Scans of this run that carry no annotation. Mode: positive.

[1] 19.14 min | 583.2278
115.0769; 58.3 / 137.0557; 79.2 / 137.1386; 55.5 / 157.0924; 68.8 / 159.0091; 48.6 / 165.0878; 100.0 / 174.0883; 60.4 / 175.0874; 71.5 / 178.1274; 63.9 / 193.0443; 50.7 / 203.0656; 53.5 / 207.0973; 66.6 / 220.9594; 54.9 / 223.0878; 57.6 / 224.0861; 60.4 / 226.1871; 49.3 / 261.1898; 52.1 / 267.1144; 56.2 / 275.1284; 56.2 / 281.0936; 84.7 / 283.1410; 49.3 / 293.1025; 81.2 / 293.1722; 75.7 / 302.9705; 51.4 / 306.2361; 57.6 / 308.2329; 57.6 / 323.1790; 47.9 / 339.2414; 50.0 / 416.9357; 50.0 / 423.1955; 60.4 / 455.9903; 65.9 / 462.2981; 61.1 / 511.3387; 66.6 / 538.2783; 50.7 / 548.3153; 63.9 / 580.2052; 63.9

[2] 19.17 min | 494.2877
95.0887; 6.0 / 109.0852; 5.9 / 135.1149; 5.5 / 153.0709; 7.8 / 162.1361; 5.0 / 165.1672; 5.7 / 185.0763; 6.7 / 186.0895; 4.9 / 193.0795; 5.5 / 219.1005; 6.3 / 221.1115; 5.4 / 227.0163; 5.0 / 230.9798; 5.0 / 235.1281; 5.9 / 237.1135; 5.3 / 265.0227; 5.3 / 271.2298; 5.8 / 289.1747; 5.5 / 292.1628; 6.8 / 308.2741; 5.5 / 321.1316; 6.1 / 321.8993; 5.7 / 322.3091; 22.0 / 323.3130; 15.8 / 331.0928; 7.2 / 337.1568; 5.2 / 353.3048; 100.0 / 354.3097; 11.0 / 375.2220; 5.5 / 381.2481; 5.0 / 391.2224; 7.0 / 434.1985; 7.5 / 441.7973; 7.2 / 446.3465; 17.6 / 491.4035; 7.9 / 492.5350; 7.0

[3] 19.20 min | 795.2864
111.0774; 27.7 / 125.0586; 46.0 / 135.0791; 31.4 / 159.1148; 39.0 / 171.0587; 39.4 / 209.1146; 30.3 / 215.1032; 34.3 / 225.1493; 31.0 / 229.1113; 38.7 / 239.1665; 28.1 / 254.0932; 33.2 / 255.1198; 28.1 / 261.1096; 32.8 / 263.0367; 39.4 / 287.1616; 40.1 / 288.1422; 35.8 / 322.3927; 35.4 / 335.0865; 33.2 / 346.1718; 31.0 / 351.1728; 31.8 / 359.2079; 38.0 / 371.2242; 39.4 / 381.2969; 39.4 / 389.3385; 28.8 / 405.2445; 27.4 / 407.2073; 32.5 / 499.3054; 37.2 / 563.3406; 34.3 / 577.1045; 30.3 / 645.2744; 36.1 / 659.3574; 43.1 / 695.4228; 31.0 / 705.3326; 100.0 / 706.3586; 39.8 / 749.3113; 29.2 / 762.5353; 36.1

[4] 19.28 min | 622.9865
248.9797; 3.8 / 269.9345; 5.8 / 289.9454; 7.5 / 290.9311; 6.4 / 291.9398; 5.8 / 292.9214; 6.0 / 309.9500; 6.0 / 311.9440; 6.1 / 329.9535; 4.2 / 331.9528; 10.8 / 351.9619; 10.2 / 373.9609; 4.6 / 393.9685; 21.6 / 394.9666; 4.3 / 395.9584; 3.8 / 413.9779; 17.7 / 415.9734; 16.8 / 433.9863; 4.0 / 455.9835; 14.0 / 457.9809; 8.5 / 475.9929; 20.2 / 477.9889; 41.4 / 478.9940; 5.7 / 540.0041; 100.0 / 541.0033; 9.0 / 558.0146; 36.3

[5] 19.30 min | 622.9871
204.9774; 4.5 / 247.9344; 4.6 / 269.9377; 5.1 / 270.9808; 4.7 / 274.9282; 3.9 / 287.9444; 7.1 / 289.9481; 8.1 / 291.9386; 6.1 / 311.9516; 5.1 / 329.9541; 4.7 / 331.9535; 11.7 / 332.9502; 4.2 / 333.9457; 5.9 / 349.9619; 4.9 / 351.9653; 6.8 / 352.9470; 5.0 / 373.9615; 6.2 / 391.9736; 4.9 / 393.9707; 27.2 / 395.9673; 7.4 / 411.9781; 4.0 / 413.9761; 13.7 / 415.9697; 15.7 / 455.9864; 25.8 / 457.9805; 7.1 / 475.9933; 21.1 / 477.9896; 46.5 / 478.9859; 6.0 / 540.0060; 100.0 / 541.0092; 13.9 / 558.0156; 32.3 / 559.0295; 4.2

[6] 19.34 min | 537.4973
101.0590; 4.2 / 109.0669; 5.8 / 137.0578; 4.6 / 139.0402; 5.0 / 150.1414; 3.8 / 160.0866; 4.6 / 165.1280; 4.1 / 177.0935; 4.3 / 207.2136; 5.5 / 212.1128; 4.2 / 220.1439; 5.7 / 234.1482; 4.5 / 246.1621; 3.4 / 254.2482; 6.8 / 267.0345; 8.1 / 270.0381; 3.6 / 270.0757; 3.4 / 280.2287; 4.1 / 281.2873; 13.2 / 282.2790; 100.0 / 283.0305; 5.4 / 283.2830; 27.4 / 285.0071; 3.7 / 285.0467; 6.7 / 294.1349; 5.0 / 299.3034; 12.6 / 310.3065; 5.3 / 339.1499; 3.8 / 377.2195; 4.4 / 391.2042; 4.1 / 423.1405; 3.8 / 449.2303; 4.0 / 474.3289; 4.0 / 485.2939; 4.3 / 490.2233; 4.0 / 535.2802; 4.7

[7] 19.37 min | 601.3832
117.0940; 3.8 / 119.0726; 4.3 / 123.0460; 6.2 / 131.0088; 4.7 / 133.0627; 4.2 / 140.0685; 3.8 / 149.1413; 4.7 / 173.1173; 4.1 / 182.0495; 100.0 / 183.0549; 13.1 / 184.0700; 3.8 / 194.0512; 9.3 / 195.0516; 4.1 / 202.9529; 3.5 / 223.0937; 6.6 / 250.1082; 18.5 / 251.1164; 7.4 / 252.1082; 6.3 / 279.1186; 3.6 / 301.1031; 4.2 / 309.1115; 3.8 / 311.1783; 3.8 / 316.1857; 4.1 / 320.2255; 4.1 / 335.2079; 4.7 / 344.2241; 4.5 / 352.3331; 4.1 / 499.4372; 4.4 / 504.3958; 3.8 / 516.3239; 9.3 / 533.3641; 26.0 / 534.3682; 18.7 / 539.1605; 3.9 / 545.3699; 3.7 / 558.3174; 4.1 / 587.3657; 4.2

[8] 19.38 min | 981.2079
167.0561; 33.1 / 171.8941; 11.8 / 176.0679; 7.8 / 221.0829; 25.3 / 222.0825; 15.8 / 225.0443; 30.0 / 226.0430; 14.3 / 239.0932; 73.5 / 240.0997; 9.5 / 241.0897; 11.9 / 281.0518; 27.2 / 285.0092; 11.4 / 295.1025; 21.5 / 296.1046; 9.3 / 299.0615; 76.6 / 300.0610; 25.5 / 301.0598; 10.2 / 313.1178; 7.4 / 337.2316; 8.7 / 341.0241; 22.7 / 355.0652; 100.0 / 356.0694; 17.5 / 357.0679; 16.0 / 359.0262; 79.8 / 360.0261; 17.2 / 361.0256; 13.9 / 369.1150; 10.6 / 415.0339; 33.1 / 419.0239; 8.7 / 429.0877; 57.8 / 430.0844; 26.9 / 431.0794; 23.8 / 433.0708; 8.6 / 503.1018; 34.7 / 504.1074; 20.3 / 506.1017; 7.3

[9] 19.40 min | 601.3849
182.0488; 100.0 / 183.0516; 4.9 / 184.0420; 3.7 / 250.1117; 15.1 / 251.1135; 3.7 / 305.2478; 3.4 / 335.2880; 5.7 / 352.3243; 3.0 / 516.3343; 4.2 / 533.3615; 22.2 / 534.3629; 19.3

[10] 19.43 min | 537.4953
103.1251; 5.1 / 123.0462; 4.0 / 132.9828; 4.0 / 153.0604; 4.8 / 167.0574; 4.6 / 193.0901; 4.1 / 193.2025; 4.0 / 218.9453; 5.4 / 222.0868; 3.9 / 241.1188; 5.1 / 244.9963; 3.8 / 245.0830; 4.0 / 254.2546; 6.8 / 257.2654; 3.6 / 261.0583; 3.8 / 261.1776; 4.9 / 266.9818; 4.5 / 267.2671; 4.8 / 273.1365; 4.3 / 280.9890; 4.8 / 281.2928; 19.2 / 282.2800; 100.0 / 283.2816; 21.8 / 285.0519; 7.1 / 286.0381; 6.5 / 293.2062; 4.2 / 299.3043; 21.3 / 308.0187; 4.0 / 308.1472; 4.0 / 311.3112; 5.7 / 353.3047; 4.6 / 366.1328; 3.8 / 375.9974; 3.6 / 516.9767; 4.0 / 535.2531; 4.6 / 535.3786; 7.0

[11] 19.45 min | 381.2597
123.0420; 9.1 / 126.0912; 24.6 / 129.0142; 10.1 / 149.0608; 10.4 / 167.0417; 7.4 / 169.1003; 7.6 / 205.1891; 7.0 / 206.1305; 11.6 / 209.0732; 15.2 / 209.1981; 7.3 / 211.1176; 7.9 / 212.0513; 7.5 / 216.1181; 7.3 / 225.1558; 8.0 / 234.1148; 24.8 / 236.1287; 8.2 / 236.2306; 10.0 / 237.1374; 7.8 / 250.1405; 8.3 / 279.1674; 14.9 / 291.1682; 31.3 / 292.1790; 12.6 / 301.2451; 7.9 / 304.1985; 10.9 / 307.1407; 9.3 / 322.2064; 15.1 / 323.1122; 10.1 / 336.2275; 100.0 / 337.1660; 10.2 / 340.3505; 8.5 / 345.2172; 7.5 / 366.3304; 7.6 / 379.2733; 10.2

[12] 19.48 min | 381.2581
112.0736; 24.5 / 113.0802; 36.8 / 117.0652; 22.8 / 123.0444; 19.1 / 149.0233; 17.6 / 153.0473; 20.0 / 178.0867; 21.3 / 181.1122; 15.1 / 183.1335; 19.4 / 193.0939; 14.4 / 193.1374; 14.4 / 206.1192; 28.4 / 213.1539; 18.7 / 221.1870; 17.6 / 223.0626; 18.5 / 233.1216; 26.0 / 234.1146; 47.9 / 235.1169; 29.0 / 236.0096; 14.9 / 236.1362; 24.1 / 265.1415; 33.5 / 275.1725; 21.3 / 275.2334; 15.3 / 277.1608; 16.6 / 279.1714; 35.5 / 280.1682; 14.4 / 282.2197; 15.7 / 291.1648; 55.3 / 292.1681; 37.2 / 307.2230; 16.8 / 318.2187; 15.3 / 319.1841; 16.4 / 322.1721; 19.1 / 336.2258; 100.0 / 344.2327; 14.2 / 379.2756; 19.1

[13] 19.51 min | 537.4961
97.0583; 4.2 / 159.0663; 3.6 / 179.1064; 3.3 / 197.0769; 5.3 / 201.1284; 4.6 / 223.0683; 5.5 / 251.1627; 3.7 / 254.2508; 6.2 / 268.2673; 3.3 / 281.2939; 19.9 / 282.1317; 4.4 / 282.2794; 100.0 / 283.0329; 6.4 / 283.2818; 17.9 / 285.0133; 4.9 / 285.0421; 9.5 / 299.0595; 3.6 / 299.3098; 33.5 / 300.3124; 5.3 / 301.0441; 3.9 / 305.2011; 3.4 / 307.2119; 3.9 / 308.3162; 3.3 / 310.3127; 7.7 / 311.1809; 3.7 / 321.2394; 4.0 / 324.1640; 4.1 / 325.1582; 5.0 / 335.8111; 3.5 / 336.2301; 3.6 / 429.2832; 3.3 / 446.2596; 3.6 / 461.2692; 4.4 / 462.2713; 3.9 / 501.4302; 3.3 / 535.2379; 6.7

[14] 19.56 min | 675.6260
97.1036; 4.6 / 109.1003; 4.3 / 111.1184; 3.9 / 121.1021; 4.7 / 123.1163; 5.6 / 125.0956; 3.7 / 125.1302; 5.6 / 128.1047; 3.4 / 135.1196; 5.1 / 139.1128; 3.1 / 142.1204; 5.2 / 149.1320; 5.4 / 153.1260; 6.1 / 156.1392; 7.6 / 170.1516; 6.8 / 177.1620; 6.2 / 184.1668; 5.1 / 198.1811; 8.8 / 211.2078; 3.2 / 212.1976; 5.1 / 226.2146; 3.2 / 240.2345; 4.0 / 282.2781; 8.6 / 296.2870; 3.3 / 303.3033; 25.3 / 304.3108; 5.7 / 321.3158; 31.4 / 322.3125; 4.6 / 338.3408; 100.0 / 339.3445; 33.4 / 340.3471; 6.5

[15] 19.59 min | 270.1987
98.0643; 12.7 / 122.0960; 4.0 / 125.0574; 4.9 / 126.0938; 15.9 / 129.9883; 6.9 / 139.1195; 5.6 / 140.1063; 29.3 / 145.0947; 4.6 / 152.1152; 7.5 / 153.0894; 4.0 / 167.1187; 22.2 / 168.1013; 30.3 / 168.1711; 11.0 / 169.0823; 4.8 / 169.1071; 10.5 / 172.0869; 4.3 / 176.1072; 5.9 / 179.1187; 8.5 / 197.1399; 4.0 / 207.1469; 24.8 / 207.1841; 6.3 / 210.1149; 10.9 / 211.1250; 4.1 / 212.1298; 9.2 / 224.1272; 6.6 / 224.1753; 3.9 / 225.1566; 100.0 / 226.1583; 23.2 / 227.1516; 8.3 / 236.1664; 5.3 / 251.1278; 4.6 / 268.2499; 5.5

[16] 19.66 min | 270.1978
98.0594; 6.6 / 123.0752; 4.8 / 124.0807; 3.9 / 125.1032; 4.2 / 126.0880; 8.0 / 140.1076; 23.3 / 149.1380; 3.4 / 156.1032; 4.0 / 167.1183; 20.4 / 168.1009; 43.4 / 169.1051; 6.6 / 179.1159; 6.6 / 180.1336; 6.4 / 182.0770; 3.6 / 183.0861; 4.6 / 185.0776; 3.5 / 203.1017; 3.5 / 207.1468; 10.1 / 212.1316; 4.0 / 219.1369; 5.2 / 225.1584; 100.0 / 226.1433; 20.5 / 227.1081; 4.9 / 228.1241; 3.5 / 229.1813; 4.7 / 230.1318; 5.4 / 237.1031; 4.0 / 241.1068; 3.5 / 253.1446; 4.2 / 260.1345; 3.9 / 268.2041; 4.0

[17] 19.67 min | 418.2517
123.0428; 6.7 / 127.0727; 5.3 / 140.9049; 5.3 / 149.1305; 6.7 / 150.0977; 7.2 / 179.0656; 5.6 / 203.0451; 5.3 / 236.1248; 8.3 / 237.1141; 5.6 / 267.1739; 5.5 / 292.1811; 5.5 / 305.2498; 7.5 / 320.1812; 6.1 / 336.2281; 10.7 / 337.2221; 7.0 / 342.0291; 5.3 / 345.1588; 6.1 / 357.1629; 5.7 / 357.2749; 6.0 / 363.2086; 5.5 / 371.2596; 6.0 / 374.1380; 5.3 / 381.2878; 100.0 / 382.2912; 17.0 / 383.2936; 9.1 / 385.1935; 5.9 / 416.2962; 7.8 / 416.3361; 5.4

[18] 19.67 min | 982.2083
167.0555; 29.4 / 221.0890; 13.3 / 225.0415; 37.3 / 226.0447; 13.9 / 227.0385; 10.8 / 239.0937; 61.7 / 240.0946; 28.3 / 241.0910; 9.6 / 281.0495; 23.4 / 285.0103; 12.6 / 295.1020; 19.2 / 299.0605; 100.0 / 300.0613; 34.4 / 301.0556; 14.9 / 302.0634; 10.5 / 313.1169; 8.5 / 341.0227; 9.8 / 355.0707; 95.0 / 356.0710; 28.7 / 357.0645; 13.2 / 359.0300; 40.1 / 360.0280; 16.7 / 361.0174; 14.1 / 369.1184; 10.1 / 373.0809; 10.4 / 415.0353; 30.4 / 416.0402; 17.2 / 417.0370; 8.1 / 419.0029; 9.8 / 429.0895; 49.6 / 430.0889; 38.1 / 431.0854; 11.3 / 503.1083; 40.0 / 504.1103; 13.1 / 505.1024; 15.3 / 506.1051; 8.5

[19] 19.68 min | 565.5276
139.1097; 3.4 / 180.0835; 3.2 / 207.0666; 4.6 / 229.0517; 11.0 / 238.0647; 3.0 / 239.1231; 3.0 / 254.1405; 3.2 / 281.2704; 3.9 / 281.2964; 20.4 / 282.2778; 79.6 / 283.2849; 6.9 / 299.3051; 14.6 / 300.3110; 4.2 / 308.2964; 3.4 / 309.3252; 13.8 / 310.3092; 100.0 / 311.2548; 3.2 / 311.3091; 5.6 / 312.3189; 4.5 / 327.3340; 17.9 / 360.3247; 8.0 / 375.2116; 3.2 / 411.0780; 3.1 / 423.1911; 3.7 / 466.3336; 3.4 / 504.2385; 4.0 / 531.3194; 3.2 / 563.2809; 4.2 / 563.3379; 4.8 / 563.3849; 4.1

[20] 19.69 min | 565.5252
107.9701; 4.5 / 123.1138; 4.3 / 162.0518; 3.4 / 205.0844; 7.5 / 229.0472; 11.3 / 251.1003; 3.7 / 252.9875; 4.1 / 255.8765; 3.7 / 265.1063; 4.1 / 275.1910; 4.9 / 279.1173; 3.5 / 281.2952; 23.9 / 282.2791; 100.0 / 283.2810; 14.5 / 287.1545; 3.1 / 287.2326; 3.3 / 292.0434; 3.7 / 299.3076; 21.6 / 300.3028; 5.1 / 301.1714; 3.5 / 303.0751; 3.7 / 308.2314; 3.6 / 308.2948; 6.4 / 309.3278; 13.5 / 310.3086; 76.8 / 311.1801; 3.5 / 311.3119; 19.5 / 312.3103; 4.1 / 327.3337; 20.4 / 341.1432; 3.2 / 359.1434; 3.2 / 361.3249; 4.1 / 373.1795; 3.3 / 477.2095; 9.9 / 499.2755; 3.7 / 519.2662; 3.3

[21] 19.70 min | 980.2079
149.0456; 19.8 / 167.0566; 27.6 / 207.0304; 4.8 / 221.0820; 26.1 / 222.0840; 5.9 / 225.0407; 36.2 / 239.0945; 59.2 / 240.0945; 21.4 / 241.0935; 10.9 / 281.0544; 18.7 / 295.1013; 19.1 / 297.0952; 6.6 / 299.0597; 93.0 / 300.0628; 27.5 / 301.0599; 20.2 / 313.1122; 8.6 / 341.0208; 12.3 / 355.0678; 100.0 / 356.0702; 24.9 / 357.0701; 9.0 / 359.0280; 66.1 / 360.0280; 13.5 / 361.0260; 5.2 / 369.1181; 10.7 / 370.1214; 6.1 / 415.0381; 32.4 / 416.0318; 7.0 / 419.0008; 13.0 / 420.9914; 6.4 / 429.0871; 74.1 / 430.0861; 34.1 / 431.0892; 12.3 / 489.0490; 6.7 / 503.1096; 30.1 / 504.1022; 18.8 / 505.1031; 5.4

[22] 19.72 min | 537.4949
101.0739; 3.1 / 219.0968; 3.2 / 254.2480; 6.4 / 281.2952; 21.3 / 282.2786; 100.0 / 283.0328; 4.8 / 283.2795; 14.9 / 284.2844; 3.9 / 285.0388; 6.4 / 299.0687; 3.4 / 299.3031; 15.0 / 300.3114; 4.5 / 344.1952; 3.1

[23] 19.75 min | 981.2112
149.0454; 11.9 / 167.0558; 31.0 / 168.0529; 5.8 / 221.0861; 10.9 / 222.0865; 7.0 / 225.0420; 33.3 / 239.0941; 66.7 / 240.0939; 7.4 / 281.0516; 17.0 / 295.1050; 16.4 / 299.0599; 91.9 / 300.0620; 33.2 / 301.0589; 15.2 / 303.0162; 6.6 / 344.9705; 6.8 / 355.0703; 100.0 / 356.0696; 41.9 / 357.0653; 17.7 / 358.0635; 5.5 / 359.0281; 60.0 / 360.0264; 17.7 / 361.0240; 9.9 / 369.1215; 11.7 / 370.1177; 7.0 / 373.0770; 12.7 / 415.0319; 15.3 / 416.0367; 12.2 / 417.0335; 9.7 / 429.0863; 82.2 / 430.0870; 32.0 / 431.0843; 18.5 / 475.0023; 9.1 / 489.0520; 6.3 / 503.1081; 30.0 / 504.1061; 24.1 / 505.1021; 17.5

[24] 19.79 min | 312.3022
102.0909; 21.2 / 126.0971; 26.1 / 147.1175; 17.3 / 153.0893; 17.3 / 158.1511; 18.9 / 161.0952; 24.6 / 212.1059; 19.1 / 213.0884; 18.1 / 222.1467; 20.2 / 223.0916; 35.9 / 229.1032; 17.6 / 253.0867; 18.6 / 264.1020; 19.1 / 266.1412; 100.0 / 267.1720; 33.4 / 268.1523; 27.9 / 269.1063; 20.9 / 270.2788; 35.7

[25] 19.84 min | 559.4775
97.0681; 56.0 / 113.0195; 77.1 / 113.0611; 71.6 / 127.0368; 77.1 / 127.0630; 58.4 / 131.0069; 100.0 / 143.0336; 43.4 / 181.0888; 63.8 / 195.0590; 57.8 / 195.1019; 69.8 / 210.0785; 60.8 / 216.0276; 47.0 / 227.9956; 42.1 / 230.0207; 52.4 / 230.0475; 42.1 / 239.0495; 56.0 / 239.1242; 70.5 / 250.1137; 45.2 / 251.1273; 51.2 / 255.2284; 54.2 / 294.1329; 42.1 / 301.1486; 54.8 / 301.2066; 73.5 / 308.2977; 58.4 / 309.1171; 45.2 / 319.2222; 50.0 / 341.2580; 44.6 / 379.0492; 50.6 / 403.2724; 45.2 / 501.2931; 42.1 / 512.4106; 46.4 / 514.2708; 64.4 / 515.3030; 42.1 / 518.3038; 59.0 / 539.4174; 43.4 / 557.4928; 98.1

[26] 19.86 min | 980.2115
167.0533; 38.9 / 207.0326; 5.2 / 221.0832; 20.0 / 225.0420; 35.5 / 239.0926; 79.4 / 240.0951; 15.7 / 281.0498; 22.1 / 282.0532; 7.8 / 283.0391; 8.9 / 285.0080; 12.6 / 295.1028; 14.8 / 299.0603; 80.4 / 300.0654; 23.3 / 301.0627; 15.4 / 313.1160; 6.2 / 326.9675; 6.5 / 341.0235; 8.4 / 344.9741; 9.1 / 345.9851; 5.3 / 355.0689; 100.0 / 356.0705; 21.2 / 357.0659; 10.3 / 359.0285; 58.1 / 360.0291; 19.0 / 361.0251; 7.6 / 373.0760; 20.4 / 415.0305; 32.4 / 416.0352; 18.5 / 419.0045; 6.5 / 429.0876; 74.9 / 430.0872; 26.8 / 431.0815; 16.2 / 447.1137; 7.1 / 503.1099; 28.1 / 504.1098; 13.5 / 505.1026; 11.0

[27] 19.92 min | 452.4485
123.0425; 22.4 / 127.1103; 34.8 / 140.0466; 32.2 / 164.1124; 30.7 / 189.0532; 27.4 / 193.0792; 22.1 / 199.0993; 23.9 / 209.0804; 38.3 / 225.0470; 23.9 / 228.2355; 25.7 / 233.0781; 30.7 / 235.0985; 24.8 / 246.2457; 28.0 / 248.8728; 25.1 / 250.1570; 30.1 / 256.2669; 28.9 / 259.2328; 24.5 / 263.1514; 21.2 / 279.1964; 20.6 / 280.1275; 24.5 / 294.2173; 39.2 / 318.1538; 22.1 / 332.1944; 21.5 / 340.3677; 30.4 / 343.2438; 21.2 / 360.3232; 35.7 / 361.3177; 31.0 / 376.3031; 22.7 / 389.1840; 24.5 / 397.1765; 22.1 / 397.2873; 24.2 / 404.3168; 22.1 / 419.3356; 23.6 / 449.2081; 25.7 / 450.3209; 100.0 / 450.3922; 29.2

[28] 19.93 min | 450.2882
114.0961; 56.0 / 123.0878; 39.9 / 125.0967; 34.2 / 137.0684; 32.5 / 140.9608; 34.2 / 149.0177; 35.4 / 153.0600; 29.6 / 168.0898; 43.6 / 171.0174; 33.3 / 173.0774; 50.6 / 176.0781; 36.6 / 178.0219; 46.1 / 184.1650; 35.8 / 187.0209; 30.4 / 190.0923; 36.6 / 200.2003; 55.6 / 223.0823; 49.8 / 226.2546; 30.4 / 227.1992; 37.0 / 228.2298; 100.0 / 240.1508; 30.9 / 253.1439; 36.2 / 254.0872; 30.0 / 261.1077; 53.9 / 277.1363; 34.6 / 303.1877; 37.5 / 319.2171; 35.0 / 331.2226; 34.2 / 347.1508; 39.5 / 358.3217; 33.7 / 360.3145; 57.6 / 381.1868; 35.8 / 385.2340; 33.7 / 405.2798; 79.8 / 447.2943; 72.9 / 448.2917; 45.7

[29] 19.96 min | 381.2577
112.0778; 10.5 / 123.0401; 7.2 / 137.0581; 9.5 / 146.9878; 8.0 / 157.1298; 7.5 / 168.1070; 10.0 / 176.0731; 10.3 / 178.1209; 14.8 / 180.1011; 21.7 / 181.1016; 12.8 / 207.1216; 7.1 / 209.0780; 10.7 / 219.1010; 8.4 / 225.1607; 26.0 / 234.0211; 6.8 / 234.1120; 33.1 / 235.1203; 21.8 / 235.1369; 21.4 / 236.1319; 20.3 / 249.1055; 9.7 / 253.1408; 7.3 / 264.1570; 9.8 / 269.2318; 10.0 / 273.1432; 10.3 / 279.1681; 21.9 / 291.1686; 77.3 / 292.1729; 49.5 / 293.2028; 9.0 / 303.3075; 9.0 / 308.2186; 8.1 / 322.2104; 10.1 / 333.1388; 9.0 / 336.2275; 100.0 / 337.2302; 24.7 / 364.2214; 7.9 / 379.2015; 7.3

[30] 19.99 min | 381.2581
112.0749; 10.4 / 117.0369; 9.2 / 126.0917; 13.2 / 153.1250; 8.4 / 157.1288; 6.3 / 166.0921; 16.3 / 178.0866; 26.5 / 179.1782; 7.1 / 180.1010; 23.4 / 182.1083; 6.6 / 184.9774; 7.0 / 186.0323; 6.4 / 205.1246; 11.9 / 206.1187; 10.7 / 207.1485; 7.5 / 208.0941; 8.4 / 211.0530; 7.6 / 223.1400; 7.2 / 225.1562; 19.6 / 226.1599; 10.4 / 234.1114; 49.5 / 236.0937; 10.0 / 236.1350; 19.6 / 237.1274; 6.9 / 252.0635; 8.3 / 261.0315; 6.2 / 263.1354; 13.2 / 268.1149; 6.7 / 279.1143; 6.9 / 279.1742; 6.9 / 291.1700; 99.3 / 292.1711; 6.6 / 307.2111; 10.5 / 336.2252; 100.0 / 337.1979; 7.6 / 337.2313; 33.7

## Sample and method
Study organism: Colostethus panamansis
Instrument: maXis
Sample: setting: dorsal skin; extract: ethyl acetate; medium: R2A broth
Project: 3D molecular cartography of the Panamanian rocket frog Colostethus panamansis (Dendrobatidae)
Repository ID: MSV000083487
